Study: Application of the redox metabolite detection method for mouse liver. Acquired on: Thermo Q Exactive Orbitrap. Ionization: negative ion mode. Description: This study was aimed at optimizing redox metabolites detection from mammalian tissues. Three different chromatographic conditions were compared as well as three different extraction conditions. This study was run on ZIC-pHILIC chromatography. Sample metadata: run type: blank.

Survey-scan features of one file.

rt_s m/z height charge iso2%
1140 100.986 3.0e5 - -
1142 221.182 2.5e4 - -
1143 96.977 5.0e4 - -
1146 94.993 3.6e5 - -
1154 71.014 2.7e4 - -
1154 312.902 2.6e4 - -
1155 115.076 3.1e5 - -
1155 121.030 2.9e5 - -
1155 90.971 1.6e5 - -
1155 93.019 3.8e4 - -
1157 91.022 8.2e5 - -
1157 93.035 1.3e5 - -
1158 89.024 2.3e5 - -
1158 117.019 1.0e5 - -
1158 154.087 2.9e4 - -
1160 298.047 2.9e4 - -
1163 168.961 2.6e4 - -
1164 355.879 4.3e4 - -
1164 396.853 2.8e4 - -
1166 100.986 3.7e5 - -
1167 101.061 1.5e5 - -
1167 382.866 4.0e4 - -
1170 100.986 4.7e5 - -
1170 96.977 4.9e4 - -
1170 368.872 2.5e4 - -
1172 122.968 2.5e5 - -
1172 266.929 8.1e4 - -
1175 116.929 4.4e5 - -
1175 300.917 3.8e4 - -
1176 306.922 5.5e4 - -
1177 394.851 7.4e4 - -
1177 364.874 4.7e4 - -
1177 397.860 4.3e4 - -
1178 188.939 3.6e5 - -
1178 96.978 5.3e4 - -
1178 240.950 3.2e4 - -
1178 448.838 2.6e4 - -
1179 434.843 5.7e4 - -
1180 352.895 3.0e4 - -
1181 100.986 4.4e5 - -
1181 94.993 3.7e5 - -
1181 334.896 3.2e5 1 -
1181 340.910 3.6e4 - -
1181 418.867 3.0e4 - -
1183 347.886 6.3e4 - -
1183 355.879 5.7e4 - -
1184 228.932 6.6e5 - -
1184 400.868 2.6e5 - -
1184 294.904 2.6e5 - -
1184 312.914 1.5e5 - -
1184 367.882 6.5e4 - -
1184 417.855 4.1e4 - -
1184 356.885 2.6e4 - -
1184 391.868 2.5e4 - -
1184 303.903 2.5e4 - -
1185 506.832 6.5e4 - -
1185 500.815 3.3e4 - -
1186 100.986 4.6e5 - -
1186 291.895 6.9e4 - -
1186 612.799 4.7e4 - -
1186 166.958 4.6e4 - -
1186 311.891 4.4e4 - -
1186 288.887 2.5e4 - -
1187 546.824 4.5e4 - -
1187 456.834 2.5e4 - -
1188 344.878 5.9e4 - -
1189 372.894 3.7e4 - -
1190 408.858 2.8e4 - -
1190 159.066 2.6e4 - -
1192 440.861 1.2e5 - -
1192 488.829 2.4e4 - -
1193 268.925 9.1e4 - -
1193 234.158 2.6e4 - -
1195 482.825 3.1e4 - -
1196 96.977 4.5e4 - -
1196 522.805 2.5e4 - -
1198 416.842 4.2e4 - -
1199 93.019 3.3e4 - -
1207 116.929 4.6e5 - -
1207 166.054 6.4e4 - -
1211 288.887 3.3e4 - -
1217 115.076 2.9e5 - -
1217 220.147 3.6e4 - -
1219 94.993 3.8e5 - -
1222 96.978 5.0e4 - -
1223 94.993 3.4e5 - -
1225 121.030 2.5e5 - -
1228 93.019 3.3e4 - -
1232 116.929 4.5e5 - -
1235 94.993 3.4e5 - -
1237 416.947 5.9e4 1 -
1237 288.887 2.7e4 - -
1238 166.054 7.0e4 - -
1238 355.879 2.8e4 - -
1240 396.961 8.2e4 - -
1244 279.233 4.2e4 - -
1247 93.019 3.7e4 - -
1253 115.076 2.8e5 - -
